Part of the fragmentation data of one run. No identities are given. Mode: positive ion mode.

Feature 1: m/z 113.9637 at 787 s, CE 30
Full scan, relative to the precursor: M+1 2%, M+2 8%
(68.132, 100)
(77.098, 17)
(97.421, 21)
(97.426, 35)

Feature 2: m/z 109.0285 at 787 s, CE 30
(55.882, 34)
(56.607, 31)
(68.162, 93)
(68.166, 100)
(69.090, 31)
(97.422, 76)
(97.428, 53)
(99.485, 34)

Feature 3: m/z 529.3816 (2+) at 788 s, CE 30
(87.044, 34)
(89.060, 25)
(117.091, 100)
(133.086, 19)
(175.133, 39)
(233.175, 14)
(256.264, 27)
(692.480, 12)
(750.520, 20)
(808.564, 21)

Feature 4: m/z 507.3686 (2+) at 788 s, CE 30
(87.044, 27)
(89.060, 24)
(115.075, 13)
(117.091, 100)
(133.086, 14)
(175.133, 36)
(233.175, 15)
(706.495, 16)
(764.539, 17)
(822.581, 11)

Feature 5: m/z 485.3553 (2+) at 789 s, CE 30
(87.044, 30)
(89.060, 19)
(117.091, 100)
(133.086, 15)
(175.133, 36)
(233.175, 13)
(604.424, 9)
(662.469, 13)
(720.514, 19)
(778.556, 12)

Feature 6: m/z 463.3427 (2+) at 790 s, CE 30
(67.998, 12)
(87.044, 26)
(89.060, 20)
(117.091, 100)
(175.133, 40)
(233.175, 19)
(291.217, 9)
(618.442, 11)
(676.486, 18)
(734.528, 13)

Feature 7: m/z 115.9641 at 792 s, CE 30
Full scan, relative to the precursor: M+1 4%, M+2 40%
(70.082, 100)
(111.212, 53)

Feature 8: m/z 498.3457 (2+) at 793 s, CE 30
(86.097, 11)
(87.044, 7)
(87.100, 4)
(101.060, 12)
(125.000, 6)
(184.074, 100)
(185.077, 44)
(186.078, 36)
(199.170, 10)
(498.346, 34)

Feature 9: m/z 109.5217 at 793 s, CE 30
(51.023, 100)
(68.282, 96)
(96.692, 85)
(98.262, 94)
(108.005, 85)

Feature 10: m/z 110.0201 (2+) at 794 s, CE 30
(56.565, 14)
(67.230, 14)
(67.866, 100)
(67.870, 38)
(92.715, 18)
(97.423, 66)
(208.552, 16)

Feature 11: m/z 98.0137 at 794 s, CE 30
(55.935, 15)
(56.943, 55)
(57.933, 6)
(57.936, 46)
(67.993, 31)
(72.938, 100)
(81.070, 15)
(87.004, 35)
(90.948, 42)
(96.009, 8)

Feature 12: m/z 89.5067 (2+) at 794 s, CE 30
(72.938, 26)
(77.999, 6)
(87.004, 80)
(96.009, 14)
(98.512, 23)
(108.958, 13)
(113.964, 100)
(115.964, 7)
(131.974, 60)
(154.990, 16)

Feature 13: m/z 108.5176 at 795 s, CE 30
(58.425, 34)
(60.353, 33)
(68.418, 100)
(68.422, 64)
(79.451, 35)
(95.426, 33)
(97.421, 64)
(97.427, 78)
(98.452, 36)
(100.497, 32)

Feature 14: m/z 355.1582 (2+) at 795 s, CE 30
(57.071, 65)
(61.029, 43)
(71.086, 55)
(85.029, 49)
(91.039, 54)
(95.086, 50)
(103.075, 39)
(206.995, 43)
(309.027, 100)
(313.274, 42)

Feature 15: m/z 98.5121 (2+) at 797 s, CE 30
(55.935, 22)
(56.943, 53)
(57.936, 100)
(68.441, 26)
(72.938, 73)
(81.070, 35)
(87.004, 36)
(90.948, 36)
(113.964, 38)
(116.972, 24)

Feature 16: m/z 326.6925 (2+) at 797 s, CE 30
(62.061, 32)
(81.070, 10)
(89.060, 12)
(95.085, 17)
(98.984, 100)
(109.102, 12)
(113.964, 50)
(131.974, 24)
(154.991, 44)
(174.992, 17)

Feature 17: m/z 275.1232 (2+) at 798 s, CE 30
(57.071, 35)
(71.086, 32)
(81.070, 16)
(85.101, 19)
(95.086, 24)
(188.925, 19)
(213.957, 100)
(226.941, 45)
(244.951, 22)
(269.983, 49)

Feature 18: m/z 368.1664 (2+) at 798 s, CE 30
(61.029, 74)
(85.029, 83)
(91.039, 100)
(97.028, 57)
(309.028, 44)
(337.183, 46)
(355.194, 69)
(368.166, 59)
(411.219, 43)
(573.272, 41)

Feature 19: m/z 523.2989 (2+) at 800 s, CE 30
(86.097, 30)
(104.107, 100)
(184.073, 30)
(214.940, 6)
(478.329, 34)
(479.332, 8)
(494.233, 11)
(496.340, 6)
(523.300, 28)
(550.259, 15)

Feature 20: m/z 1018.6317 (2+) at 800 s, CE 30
(184.073, 100)
(478.329, 15)
(494.233, 11)
(496.340, 38)
(497.343, 9)
(550.259, 21)
(1018.635, 98)
(1540.925, 9)
(1933.170, 8)
(1934.163, 8)

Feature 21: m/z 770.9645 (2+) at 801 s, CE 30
(133.086, 12)
(184.074, 100)
(193.050, 10)
(478.330, 18)
(496.341, 93)
(497.344, 17)
(550.260, 19)
(653.360, 22)
(1045.592, 48)
(1046.596, 23)

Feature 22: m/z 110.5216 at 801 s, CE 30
(60.243, 17)
(60.473, 17)
(68.098, 100)
(79.835, 16)
(97.421, 40)
(97.427, 39)
(104.469, 18)

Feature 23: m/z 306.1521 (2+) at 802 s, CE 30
(70.499, 51)
(73.065, 100)
(87.044, 50)
(89.060, 43)
(135.638, 38)
(169.874, 36)
(180.042, 37)
(189.848, 36)
(443.916, 42)
(448.261, 42)

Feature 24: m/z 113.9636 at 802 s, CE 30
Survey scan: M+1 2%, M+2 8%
(56.707, 18)
(60.365, 24)
(60.975, 22)
(68.229, 100)
(89.241, 20)
(91.063, 19)
(97.426, 60)
(101.591, 19)
(103.982, 21)
(106.632, 22)

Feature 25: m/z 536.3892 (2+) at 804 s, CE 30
(87.044, 25)
(89.060, 29)
(104.107, 19)
(115.075, 14)
(117.091, 100)
(133.086, 16)
(175.133, 38)
(233.175, 18)
(764.541, 17)
(822.584, 16)

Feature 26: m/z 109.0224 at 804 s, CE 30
(51.452, 20)
(68.589, 100)
(70.803, 21)
(87.914, 21)
(97.425, 51)

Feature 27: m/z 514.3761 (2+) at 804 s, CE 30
(87.044, 33)
(89.060, 24)
(115.075, 11)
(117.091, 100)
(133.086, 19)
(175.133, 36)
(233.175, 16)
(720.512, 12)
(778.555, 15)
(836.593, 8)

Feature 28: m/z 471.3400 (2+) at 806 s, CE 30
(71.086, 19)
(85.101, 18)
(87.044, 30)
(89.060, 100)
(117.091, 34)
(133.086, 52)
(177.112, 24)
(384.235, 38)
(384.736, 16)
(392.750, 15)

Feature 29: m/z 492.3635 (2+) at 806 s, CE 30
(87.044, 23)
(89.060, 19)
(115.075, 11)
(117.091, 100)
(133.086, 10)
(175.133, 37)
(233.175, 19)
(676.487, 13)
(734.526, 19)
(792.568, 10)

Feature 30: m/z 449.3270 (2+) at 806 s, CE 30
(71.086, 21)
(85.101, 26)
(87.044, 14)
(89.060, 100)
(133.086, 54)
(177.112, 18)
(221.139, 10)
(362.223, 56)
(362.724, 17)
(370.736, 19)

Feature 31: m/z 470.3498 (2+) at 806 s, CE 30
(87.044, 27)
(89.060, 22)
(99.081, 7)
(115.075, 9)
(117.091, 100)
(133.086, 12)
(175.133, 32)
(233.175, 18)
(632.457, 9)
(690.503, 12)

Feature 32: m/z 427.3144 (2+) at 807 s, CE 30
(71.086, 28)
(85.101, 30)
(87.044, 11)
(89.060, 100)
(133.086, 57)
(177.112, 21)
(340.210, 64)
(340.712, 20)
(348.723, 14)
(696.438, 11)

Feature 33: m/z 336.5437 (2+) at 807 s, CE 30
(175.983, 27)
(176.001, 26)
(184.988, 13)
(197.996, 69)
(198.498, 13)
(250.010, 19)
(272.004, 100)
(272.506, 34)
(294.018, 29)
(323.536, 34)

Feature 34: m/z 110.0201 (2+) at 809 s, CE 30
(63.180, 18)
(63.855, 21)
(83.110, 17)
(86.745, 17)
(97.420, 38)
(97.427, 100)
(97.534, 20)
(108.485, 20)
(125.208, 23)
(138.432, 21)

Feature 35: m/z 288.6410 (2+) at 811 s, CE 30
(69.070, 22)
(86.097, 32)
(104.107, 24)
(165.524, 17)
(184.073, 28)
(240.100, 73)
(256.003, 49)
(288.641, 100)
(312.030, 26)
(355.193, 28)

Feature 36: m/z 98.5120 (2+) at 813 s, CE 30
(56.943, 50)
(57.935, 100)
(67.971, 37)
(72.938, 96)
(81.070, 39)
(87.004, 27)
(90.948, 39)
(113.964, 32)
(116.972, 18)
(131.974, 18)

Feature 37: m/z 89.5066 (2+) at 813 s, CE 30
(72.938, 28)
(77.999, 6)
(87.004, 81)
(96.009, 14)
(98.512, 22)
(108.958, 13)
(113.964, 100)
(115.964, 8)
(131.974, 61)
(154.990, 16)

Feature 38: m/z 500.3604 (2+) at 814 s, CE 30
(71.086, 23)
(73.029, 26)
(85.101, 30)
(87.044, 24)
(89.060, 100)
(101.060, 37)
(117.091, 24)
(133.086, 54)
(177.112, 31)
(221.139, 25)

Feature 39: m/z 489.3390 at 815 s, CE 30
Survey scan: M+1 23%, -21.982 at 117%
(489.191, 1)
(489.340, 100)
(489.458, 1)
(489.487, 1)

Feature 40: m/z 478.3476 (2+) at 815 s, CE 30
(71.086, 28)
(73.029, 20)
(80.055, 16)
(85.101, 33)
(87.044, 18)
(89.060, 100)
(102.068, 17)
(133.086, 49)
(177.112, 29)
(221.139, 20)

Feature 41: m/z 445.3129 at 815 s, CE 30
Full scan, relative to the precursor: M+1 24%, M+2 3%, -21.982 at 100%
(445.186, 1)
(445.212, 1)
(445.314, 100)
(445.443, 1)

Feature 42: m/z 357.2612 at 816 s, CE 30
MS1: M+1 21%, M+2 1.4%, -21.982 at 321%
(357.169, 1)
(357.190, 1)
(357.261, 100)
(357.335, 1)
(357.353, 1)

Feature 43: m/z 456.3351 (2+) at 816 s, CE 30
(71.086, 35)
(73.029, 20)
(85.101, 43)
(87.044, 20)
(89.060, 100)
(133.086, 59)
(177.112, 29)
(221.139, 22)
(243.152, 20)
(369.230, 33)

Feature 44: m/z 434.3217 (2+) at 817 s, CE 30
(71.086, 37)
(73.029, 21)
(80.055, 18)
(85.101, 40)
(87.044, 21)
(89.060, 100)
(133.086, 56)
(177.112, 23)
(221.139, 25)
(347.218, 33)

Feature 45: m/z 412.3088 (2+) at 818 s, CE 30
(71.086, 43)
(73.029, 24)
(80.055, 21)
(85.101, 44)
(87.044, 23)
(89.060, 100)
(133.086, 56)
(177.112, 23)
(199.125, 20)
(325.204, 40)

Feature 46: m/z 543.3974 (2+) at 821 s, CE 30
(85.101, 24)
(87.044, 23)
(89.060, 71)
(117.091, 100)
(133.086, 44)
(175.133, 36)
(233.175, 15)
(526.404, 27)
(778.557, 15)
(836.596, 14)

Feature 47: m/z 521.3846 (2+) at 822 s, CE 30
(86.097, 16)
(87.044, 19)
(89.060, 18)
(104.107, 75)
(117.091, 100)
(175.133, 41)
(184.074, 97)
(233.175, 18)
(734.528, 14)
(792.568, 14)

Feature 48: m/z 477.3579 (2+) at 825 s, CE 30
(68.024, 8)
(87.044, 14)
(89.060, 18)
(115.076, 13)
(117.091, 100)
(118.094, 8)
(175.133, 44)
(233.175, 23)
(291.217, 8)
(704.515, 11)

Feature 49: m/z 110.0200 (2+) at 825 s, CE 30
(65.327, 9)
(67.788, 100)
(97.425, 57)
(105.480, 10)
(120.762, 10)

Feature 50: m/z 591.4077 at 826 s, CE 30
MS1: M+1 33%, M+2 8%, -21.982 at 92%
(59.050, 1)
(591.408, 100)

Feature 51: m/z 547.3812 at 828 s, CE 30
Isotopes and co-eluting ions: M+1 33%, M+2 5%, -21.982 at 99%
(60.932, 1)
(547.382, 100)

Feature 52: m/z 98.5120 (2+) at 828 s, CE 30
(56.943, 56)
(57.935, 89)
(72.938, 100)
(81.070, 52)
(84.933, 12)
(87.004, 29)
(90.948, 25)
(107.476, 13)
(113.964, 29)
(116.972, 14)

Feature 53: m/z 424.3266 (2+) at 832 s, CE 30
(59.050, 46)
(71.086, 96)
(85.101, 100)
(87.044, 29)
(103.039, 54)
(141.164, 25)
(163.097, 38)
(209.102, 46)
(267.144, 40)
(407.300, 39)

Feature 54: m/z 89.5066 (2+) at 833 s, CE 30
(55.935, 6)
(72.938, 26)
(87.004, 74)
(96.009, 12)
(98.512, 19)
(108.958, 14)
(113.964, 100)
(115.964, 10)
(131.974, 59)
(154.990, 16)

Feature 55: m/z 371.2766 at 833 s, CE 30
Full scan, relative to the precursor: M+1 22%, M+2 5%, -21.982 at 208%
(371.179, 1)
(371.199, 1)
(371.277, 100)
(371.375, 1)

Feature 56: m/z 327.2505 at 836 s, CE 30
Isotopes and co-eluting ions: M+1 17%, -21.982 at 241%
(98.984, 2)
(327.251, 100)

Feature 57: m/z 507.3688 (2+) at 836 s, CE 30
(71.086, 51)
(73.029, 22)
(85.101, 67)
(87.044, 35)
(89.060, 100)
(102.068, 13)
(104.107, 25)
(133.086, 58)
(177.112, 21)
(798.506, 31)

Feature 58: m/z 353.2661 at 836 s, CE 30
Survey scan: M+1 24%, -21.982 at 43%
(67.961, 2)
(95.085, 1)
(103.075, 2)
(261.221, 1)
(353.266, 100)

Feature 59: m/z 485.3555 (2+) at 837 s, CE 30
(71.086, 58)
(73.029, 21)
(80.055, 14)
(85.101, 67)
(87.044, 26)
(89.060, 100)
(102.068, 14)
(133.086, 61)
(177.112, 22)
(754.479, 27)

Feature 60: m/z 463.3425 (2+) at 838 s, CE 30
(71.086, 63)
(73.029, 21)
(80.055, 14)
(85.101, 72)
(87.044, 23)
(89.060, 100)
(133.086, 59)
(177.112, 23)
(376.238, 15)
(710.454, 28)

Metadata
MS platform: Thermo Scientific Q Exactive Plus
MassIVE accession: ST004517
